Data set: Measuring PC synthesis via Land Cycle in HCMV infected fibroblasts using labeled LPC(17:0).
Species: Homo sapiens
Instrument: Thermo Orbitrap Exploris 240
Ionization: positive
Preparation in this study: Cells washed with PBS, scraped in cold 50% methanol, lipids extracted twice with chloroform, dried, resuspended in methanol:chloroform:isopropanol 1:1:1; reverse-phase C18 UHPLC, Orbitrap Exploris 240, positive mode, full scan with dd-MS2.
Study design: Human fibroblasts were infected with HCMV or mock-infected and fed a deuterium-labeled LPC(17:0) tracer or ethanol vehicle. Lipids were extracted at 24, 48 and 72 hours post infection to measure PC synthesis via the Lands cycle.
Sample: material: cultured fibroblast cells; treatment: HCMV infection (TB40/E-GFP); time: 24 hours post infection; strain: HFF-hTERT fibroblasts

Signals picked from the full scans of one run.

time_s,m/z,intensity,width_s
797,394.178,5.5e4,24
798,946.879,4.7e5,8
798,920.842,2.3e5,6
798,925.797,6.7e4,9
798,890.852,6.5e4,7
799,1030.973,2.8e5,7
799,970.857,2.4e5,5
799,1068.989,1.2e5,9
799,1054.951,1.2e5,6
799,1004.935,1.0e5,7
799,1034.910,6.8e4,7
799,974.946,6.6e4,6
800,1375.191,1.5e5,20
801,936.930,6.3e5,4
801,852.837,5.9e5,4
801,750.712,5.2e5,6
801,834.805,4.0e5,6
801,755.667,3.5e5,6
801,985.898,3.3e5,14
801,857.792,3.3e5,4
801,978.941,3.1e5,6
801,565.555,1.3e5,4
801,894.883,9.1e4,4
801,771.641,7.3e4,5
801,989.850,6.7e4,9
801,579.571,6.5e4,3
801,792.759,6.5e4,3
801,820.790,6.4e4,4
801,1066.951,6.1e4,4
801,913.818,5.7e5,5
801,950.910,2.5e5,7
801,922.915,1.8e5,5
801,929.792,1.2e5,5
801,982.858,9.0e4,4
801,1080.967,8.9e4,7
801,1459.283,6.3e4,21
802,996.873,1.6e5,7
804,946.858,1.2e5,6
804,826.743,6.3e4,3
804,1030.951,6.1e4,7
805,972.894,2.2e5,12
805,878.852,1.5e5,5
805,1056.988,1.1e5,7
805,883.808,8.8e4,5
805,1091.806,5.7e4,3
806,934.878,6.6e5,10
806,1018.972,4.0e5,8
806,939.834,1.7e5,8
806,962.946,1.2e5,5
806,1010.910,1.1e5,12
806,546.360,7.3e4,155
806,908.842,6.8e4,5
806,1095.004,6.1e4,10
807,1057.992,6.7e4,16
808,743.667,9.3e4,6
808,822.805,9.1e4,4
808,738.712,7.4e4,5
809,860.821,5.9e5,6
809,781.682,5.3e5,5
809,818.774,1.1e5,4
810,846.805,1.3e5,4
810,797.656,1.0e5,5
810,916.868,6.7e4,4
810,1044.988,3.4e5,9
810,965.850,1.5e5,7
811,960.894,6.2e5,12
812,991.865,7.1e4,8
813,922.878,3.4e5,7
813,950.946,2.7e5,5
813,866.852,2.3e5,5
813,871.808,1.4e5,5
813,936.930,9.7e4,3
813,998.910,9.1e4,7
814,986.910,4.5e5,13
814,1006.973,2.3e5,5
814,1071.004,2.1e5,9
814,1401.209,1.4e5,19
814,927.834,6.7e4,7
815,980.935,8.6e4,4
815,1128.815,7.3e4,3
815,1485.302,7.1e4,17
815,896.841,1.4e5,7
815,1056.967,1.1e5,6
815,802.743,7.3e4,3
816,948.894,4.3e5,8
816,1032.988,2.6e5,9
816,972.873,1.6e5,7
816,892.868,7.9e4,8
816,976.962,7.2e4,7
816,1036.926,5.8e4,11
817,953.850,1.0e5,7
818,922.857,6.3e5,6
818,1006.951,3.4e5,5
818,927.812,1.8e5,4
818,998.889,8.8e4,8
819,731.667,1.3e5,4
819,810.806,6.1e4,4
819,906.258,5.5e4,69
820,979.867,6.1e4,6
820,974.910,3.1e5,7
820,1059.004,1.8e5,7
821,1032.967,3.5e5,5
821,822.805,3.3e5,6
821,773.656,2.6e5,6
821,794.774,2.5e5,5
821,779.737,1.4e5,4
821,1403.222,1.4e5,16
821,1492.377,1.2e5,3
821,649.592,9.4e4,6
821,1097.020,6.7e4,11
821,1018.951,6.2e4,4
821,918.883,5.9e4,6
821,825.670,5.6e4,4
822,953.829,1.6e5,6
822,834.805,8.6e4,5
822,808.790,8.4e4,4
823,484.275,5.7e4,16
824,1012.924,1.2e5,12
824,1166.324,9.7e4,5
824,1405.231,5.9e4,19
824,936.894,3.4e5,6
824,880.868,8.4e4,4
824,964.962,6.5e4,4
825,1020.988,2.0e5,6
825,941.850,8.6e4,4
826,778.743,4.4e5,6
826,862.836,4.2e5,6
826,783.698,2.8e5,6
826,848.821,7.5e4,6
826,799.672,7.0e4,4
826,1085.020,5.8e4,15
826,820.790,5.6e4,6
827,1047.004,2.5e5,8
827,910.856,1.5e5,5
827,994.951,8.3e4,4
827,1058.982,6.8e4,4
828,974.889,9.6e4,8
828,967.866,8.6e4,8
828,1000.925,7.5e4,12
828,906.883,5.9e4,6
829,962.910,3.9e5,9
829,1038.941,7.4e4,9
830,936.873,2.5e5,5
830,1020.967,1.5e5,5
830,941.829,8.1e4,5
832,1073.020,2.0e5,7
833,988.926,3.4e5,8
834,771.698,1.5e5,6
834,850.836,1.5e5,6
834,766.743,1.4e5,6
834,1000.904,1.0e5,5
834,993.881,8.7e4,7
835,1035.004,1.1e5,6
835,1429.240,1.0e5,23
835,1099.036,7.5e4,10
835,1026.941,6.3e4,9
836,950.910,1.6e5,9
836,1014.941,1.4e5,10
836,894.884,5.6e4,3
838,924.873,2.3e5,4
838,1061.019,1.4e5,7
838,1008.967,1.0e5,4
838,1015.944,9.0e4,12
838,1004.993,8.5e4,6
838,929.828,8.3e4,6
838,920.899,7.1e4,6
840,976.925,2.2e5,7
840,1240.843,1.3e5,3
841,1432.258,7.0e4,15
842,950.889,2.7e5,5
842,1034.983,1.8e5,4
842,1002.941,1.1e5,7
842,1087.035,8.4e4,7
843,1031.009,7.9e4,5
843,955.845,7.8e4,6
843,946.915,7.3e4,5
844,976.904,1.2e5,6
845,759.698,4.0e5,5
845,838.836,3.3e5,5
845,754.743,2.4e5,4
845,1040.956,6.7e4,8
845,1060.998,6.2e4,5
846,369.352,6.7e5,6
847,850.836,1.7e5,5
847,964.926,1.6e5,7
847,801.688,1.3e5,5
847,822.805,1.2e5,4
847,1049.020,9.4e4,5
847,807.769,8.8e4,5
847,836.821,5.9e4,3
847,908.899,6.2e4,3
848,1277.353,6.9e4,4
849,934.914,7.4e4,6
850,1075.036,1.1e5,7
850,1019.009,8.1e4,4
850,938.887,6.9e4,4
851,990.941,1.8e5,8
853,1101.051,7.6e4,7
854,1457.271,6.8e4,21
855,1016.957,1.2e5,9
857,904.830,8.2e4,3
857,1314.362,7.1e4,3
857,1459.284,7.0e4,16
857,978.941,5.5e4,7
860,948.930,5.9e4,6
861,1033.024,5.7e4,3
864,1351.372,7.2e4,5
867,1365.146,1.1e5,6
867,1286.008,7.5e4,4
868,1281.052,2.7e5,6
870,787.729,1.5e5,5
870,369.351,1.4e5,6
870,866.867,1.3e5,5
870,867.871,1.2e5,4
870,904.832,1.0e5,16
870,782.774,9.6e4,5
871,1388.381,8.1e4,4
871,1388.882,6.3e4,4
871,808.789,6.0e4,4
876,1425.391,6.3e4,3
882,1463.899,6.7e4,5
883,1462.400,5.5e4,4
884,1263.187,9.9e4,5
885,1006.951,5.6e4,4
888,1032.967,6.7e4,6
894,648.525,8.9e4,331
894,1537.918,7.1e4,4
901,1574.428,5.7e4,5
903,760.584,3.6e5,6
903,531.462,9.0e4,335
906,1611.438,8.1e4,3
908,535.397,3.8e5,578
908,852.801,1.3e5,4
908,866.816,1.3e5,3
908,904.832,1.1e5,54
908,930.847,6.9e4,10
908,822.753,6.4e4,10
908,937.897,6.3e4,5
908,988.924,5.9e4,16
908,945.866,5.9e4,6
908,880.832,5.7e4,25
908,228.232,6.2e4,81
909,1331.250,2.2e5,5
909,1415.343,6.7e4,3
911,1648.446,6.2e4,4
916,1685.956,7.1e4,3
924,988.924,6.2e4,67
925,1760.475,6.9e4,3
927,703.584,7.0e4,199
928,414.269,2.7e5,583
928,559.493,9.3e4,285
929,904.831,7.3e4,7
934,1399.312,9.0e4,4
935,904.831,6.8e4,6
940,258.270,7.4e4,27
952,904.831,7.6e4,16
954,593.466,6.0e4,16
960,904.831,7.7e4,7
962,497.382,1.2e5,225
963,665.569,6.3e4,159
964,258.270,7.7e4,16
964,700.251,5.6e4,87
966,904.831,7.3e4,15
977,448.269,1.2e5,418
979,441.188,5.6e4,12
984,685.435,6.2e4,103
985,713.648,9.2e4,160
986,426.342,5.8e4,150
986,576.417,5.6e4,165
991,209.117,6.7e5,337
993,878.816,8.9e4,25
996,258.270,7.8e4,27
1002,878.815,8.0e4,12
1004,450.358,2.8e5,537
1004,712.644,1.7e5,215
1004,601.523,1.5e5,21
1005,543.429,6.8e4,70
1005,676.556,6.1e4,80
1006,380.352,1.1e5,31
1010,417.144,8.5e4,122
1017,962.910,6.9e4,12
1018,517.219,8.2e4,122
1020,381.297,9.1e4,171
1021,453.225,2.1e5,489
1023,904.832,8.3e4,110
1024,535.153,6.9e4,49
1024,420.246,5.6e4,273
1024,470.223,6.1e4,150
1025,878.817,1.1e5,35
1031,396.347,5.6e4,224
1032,258.270,8.3e4,71
1033,490.228,2.7e5,447
1033,485.159,6.5e4,72
1033,341.305,5.7e4,105
1034,702.400,8.2e4,320
1035,394.178,5.9e4,93
1037,700.252,6.5e4,21
1037,657.585,1.8e5,225
1037,572.488,1.6e5,183
1037,631.482,6.8e4,59
1038,427.173,3.2e5,427
1041,726.369,7.1e4,217
1042,381.167,6.9e5,441
1042,610.410,1.4e5,313
1042,484.275,9.0e4,209
1042,454.228,7.3e4,123
1042,532.275,6.6e4,86
1042,437.273,2.6e5,481
1042,251.164,1.6e5,371
1042,707.355,6.8e4,176
1044,531.272,1.7e5,458
1044,457.136,1.2e5,124
1045,483.272,4.5e5,512
1045,469.220,1.8e5,443
1045,740.676,1.0e5,188
1045,488.337,9.4e4,298
1046,586.452,1.8e5,565
1046,811.757,6.2e4,12
1047,377.215,2.6e5,488
1047,536.400,1.4e5,539
1047,467.165,1.0e5,425
1047,766.580,5.7e4,87
1047,906.847,5.5e4,43
1047,423.214,6.1e5,564
1047,600.520,3.3e5,481
1047,563.414,9.7e4,181
1047,472.217,9.2e4,384
1047,457.199,6.3e4,148
1048,377.196,1.2e5,326
1048,660.353,7.8e4,163
1048,762.457,6.0e4,37
1050,405.210,8.8e4,238
1051,424.217,1.7e5,513
1051,443.231,6.6e4,67
1051,526.202,1.2e5,125
1051,353.266,6.8e4,242
1053,428.176,9.0e4,100
1053,401.185,6.9e4,123
1053,767.412,6.2e4,72
1055,683.318,2.1e5,368
1056,464.264,1.4e5,378
1056,471.214,2.6e5,507
1058,382.171,1.7e5,438
1060,400.181,5.8e5,422
1060,660.592,5.5e4,106
1061,506.311,5.6e4,34
1062,725.365,1.4e5,292
1064,499.183,6.9e4,105
1065,502.353,3.7e5,443
1065,339.345,1.1e5,225
1065,396.332,9.3e4,333
1065,460.306,1.9e5,404
1065,419.262,1.6e5,433
1065,520.436,1.3e5,202
1065,532.363,6.5e4,202
1066,548.358,8.7e4,114
1069,491.231,5.9e4,192
1070,617.466,7.4e4,201
1070,537.535,7.3e4,117
1070,484.155,2.3e5,138
1070,279.159,1.9e5,615
1072,478.316,6.4e5,638
1074,395.226,3.1e5,560
1074,415.152,1.0e5,183
1074,720.410,7.9e4,90
1074,466.145,7.5e4,98
1074,418.259,5.5e5,701
1074,526.316,2.3e5,580
1076,442.228,3.9e5,424
1076,490.316,7.5e4,108
1076,459.133,5.7e4,36
1080,700.635,1.2e5,467
1080,665.308,1.0e5,229
1080,461.309,6.5e4,150
1081,629.554,1.8e5,405
1081,554.347,8.6e4,310
1081,410.348,7.8e4,354
1082,478.389,5.3e5,502
1082,728.667,8.1e4,256
1083,562.410,2.6e5,404
1083,488.301,8.2e4,282
1083,988.923,6.4e4,30
1085,479.320,1.9e5,431
1085,366.373,9.9e4,435
1086,358.368,1.1e5,415
1088,768.707,5.8e4,35
1088,520.363,4.7e5,405
1088,904.832,7.9e4,16
1089,485.272,2.1e5,447
1089,210.121,1.1e5,424
1089,493.258,7.4e4,109
1090,678.363,7.1e4,91
1093,312.326,8.5e4,23
1093,587.456,6.7e4,51
1093,412.189,7.0e4,76
1094,512.264,6.5e4,108
1096,569.366,1.8e5,357
1099,503.414,7.3e4,99
1100,422.217,1.9e5,428
1101,420.319,5.9e4,138
